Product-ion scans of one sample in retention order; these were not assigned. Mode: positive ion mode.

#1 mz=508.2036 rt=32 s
Mz:85.028 rel:12
Mz:103.054 rel:22
Mz:120.081 rel:999
Mz:121.084 rel:100
Mz:131.049 rel:32
Mz:149.060 rel:26
Mz:164.034 rel:13
Mz:166.086 rel:924
Mz:167.090 rel:106
Mz:168.029 rel:13
Mz:207.065 rel:16
Mz:508.199 rel:30

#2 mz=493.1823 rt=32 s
Mz:85.028 rel:30
Mz:97.029 rel:12
Mz:103.054 rel:23
Mz:107.049 rel:31
Mz:120.081 rel:999
Mz:121.084 rel:100
Mz:127.039 rel:18
Mz:131.049 rel:34
Mz:145.049 rel:16
Mz:148.039 rel:70
Mz:149.060 rel:28
Mz:150.054 rel:19
Mz:152.034 rel:14
Mz:166.050 rel:229
Mz:166.086 rel:860
Mz:167.054 rel:20
Mz:167.090 rel:93
Mz:328.103 rel:22

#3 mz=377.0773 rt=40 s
Mz:84.081 rel:101
Mz:86.097 rel:39
Mz:98.975 rel:141
Mz:110.072 rel:42
Mz:116.986 rel:62
Mz:131.003 rel:42
Mz:144.104 rel:39
Mz:158.997 rel:252
Mz:170.095 rel:123
Mz:173.012 rel:109
Mz:177.007 rel:146
Mz:189.043 rel:63
Mz:191.025 rel:65
Mz:198.043 rel:68
Mz:219.018 rel:168
Mz:231.057 rel:49
Mz:237.028 rel:142
Mz:291.075 rel:534
Mz:292.078 rel:76
Mz:293.154 rel:44
Mz:309.036 rel:38
Mz:309.052 rel:50
Mz:309.085 rel:999
Mz:310.088 rel:143
Mz:311.165 rel:40
Mz:333.092 rel:97
Mz:341.178 rel:40
Mz:351.097 rel:106

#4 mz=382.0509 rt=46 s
Mz:85.029 rel:173
Mz:86.097 rel:122
Mz:90.056 rel:54
Mz:97.029 rel:61
Mz:110.073 rel:172
Mz:115.077 rel:141
Mz:127.040 rel:59
Mz:136.063 rel:181
Mz:136.077 rel:55
Mz:170.095 rel:276
Mz:184.099 rel:141
Mz:185.045 rel:155
Mz:194.015 rel:64
Mz:202.107 rel:208
Mz:207.027 rel:91
Mz:209.032 rel:56
Mz:212.027 rel:122
Mz:213.024 rel:354
Mz:219.021 rel:170
Mz:220.119 rel:327
Mz:225.039 rel:129
Mz:237.027 rel:255
Mz:252.073 rel:999
Mz:257.100 rel:260
Mz:297.097 rel:138
Mz:339.165 rel:190
Mz:365.187 rel:155
Mz:382.051 rel:219

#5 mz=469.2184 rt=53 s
Mz:82.065 rel:17
Mz:84.081 rel:999
Mz:85.084 rel:59
Mz:140.068 rel:49
Mz:307.165 rel:23
Mz:469.218 rel:316

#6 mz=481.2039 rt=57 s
Mz:86.097 rel:12
Mz:134.082 rel:25
Mz:136.077 rel:12
Mz:140.068 rel:248
Mz:181.088 rel:13
Mz:231.078 rel:15
Mz:233.143 rel:14
Mz:247.168 rel:11
Mz:259.119 rel:88
Mz:277.102 rel:33
Mz:277.129 rel:548
Mz:278.132 rel:101
Mz:301.142 rel:17
Mz:302.124 rel:324
Mz:303.132 rel:49
Mz:319.116 rel:47
Mz:319.151 rel:999
Mz:320.154 rel:179
Mz:321.159 rel:14
Mz:412.767 rel:12
Mz:481.201 rel:260

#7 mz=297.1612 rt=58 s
Mz:84.081 rel:13
Mz:84.960 rel:10
Mz:85.029 rel:42
Mz:97.029 rel:29
Mz:107.050 rel:33
Mz:127.040 rel:13
Mz:129.102 rel:87
Mz:130.088 rel:11
Mz:134.060 rel:326
Mz:135.064 rel:130
Mz:136.041 rel:40
Mz:136.062 rel:999
Mz:137.067 rel:38
Mz:141.104 rel:37
Mz:145.033 rel:13
Mz:146.062 rel:14
Mz:158.061 rel:17
Mz:163.043 rel:11
Mz:169.099 rel:37
Mz:183.076 rel:27
Mz:227.140 rel:18
Mz:232.929 rel:54
Mz:250.943 rel:39
Mz:252.091 rel:28
Mz:265.082 rel:11
Mz:281.061 rel:87
Mz:297.161 rel:638

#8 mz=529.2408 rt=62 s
Mz:118.065 rel:24
Mz:132.082 rel:10
Mz:144.083 rel:25
Mz:146.060 rel:205
Mz:147.064 rel:21
Mz:159.092 rel:26
Mz:188.071 rel:999
Mz:189.074 rel:134
Mz:205.097 rel:284
Mz:206.101 rel:38

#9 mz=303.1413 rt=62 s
Mz:81.035 rel:128
Mz:84.082 rel:84
Mz:85.030 rel:118
Mz:86.098 rel:910
Mz:97.030 rel:105
Mz:99.045 rel:91
Mz:100.077 rel:999
Mz:101.061 rel:682
Mz:116.072 rel:136
Mz:120.067 rel:231
Mz:126.093 rel:77
Mz:127.041 rel:153
Mz:130.067 rel:119
Mz:130.088 rel:76
Mz:132.104 rel:157
Mz:144.083 rel:105
Mz:145.099 rel:112
Mz:146.083 rel:857
Mz:157.136 rel:673
Mz:158.120 rel:69
Mz:185.131 rel:174
Mz:187.147 rel:479
Mz:215.143 rel:166
Mz:259.170 rel:450
Mz:277.027 rel:125
Mz:285.102 rel:97
Mz:285.192 rel:71
Mz:287.159 rel:121

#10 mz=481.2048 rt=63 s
Mz:140.068 rel:126
Mz:188.072 rel:22
Mz:231.077 rel:31
Mz:233.141 rel:20
Mz:259.119 rel:84
Mz:260.123 rel:20
Mz:277.129 rel:615
Mz:278.132 rel:95
Mz:284.115 rel:19
Mz:301.140 rel:23
Mz:302.124 rel:339
Mz:303.126 rel:64
Mz:319.151 rel:999
Mz:320.154 rel:203
Mz:436.176 rel:17
Mz:481.201 rel:261

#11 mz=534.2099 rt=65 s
Mz:109.029 rel:11
Mz:110.060 rel:64
Mz:118.065 rel:19
Mz:132.082 rel:11
Mz:144.081 rel:43
Mz:146.060 rel:227
Mz:147.063 rel:19
Mz:159.094 rel:36
Mz:162.055 rel:79
Mz:163.060 rel:12
Mz:168.066 rel:117
Mz:170.062 rel:12
Mz:177.035 rel:13
Mz:179.049 rel:19
Mz:188.071 rel:999
Mz:189.074 rel:133
Mz:190.050 rel:28
Mz:196.046 rel:17
Mz:205.097 rel:264
Mz:206.101 rel:36
Mz:208.060 rel:21

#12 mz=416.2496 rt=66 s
Mz:84.113 rel:39
Mz:85.029 rel:40
Mz:86.097 rel:230
Mz:89.061 rel:65
Mz:97.029 rel:53
Mz:103.076 rel:189
Mz:133.087 rel:64
Mz:140.069 rel:59
Mz:147.078 rel:51
Mz:186.089 rel:70
Mz:194.047 rel:55
Mz:195.087 rel:33
Mz:209.139 rel:999
Mz:210.144 rel:81
Mz:249.125 rel:37
Mz:253.100 rel:46
Mz:297.147 rel:174
Mz:347.366 rel:36

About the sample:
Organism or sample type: Zea mays with Bacillus subtilis
MS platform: Q-Exactive
Preparation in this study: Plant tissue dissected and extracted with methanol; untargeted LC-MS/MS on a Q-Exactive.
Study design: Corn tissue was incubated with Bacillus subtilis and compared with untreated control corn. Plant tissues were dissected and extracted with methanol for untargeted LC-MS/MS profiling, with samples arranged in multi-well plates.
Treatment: Bacillus subtilis inoculation
Extract: methanol
Material: corn plant tissue
Data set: Corn-Bacillus Interaction V
Repository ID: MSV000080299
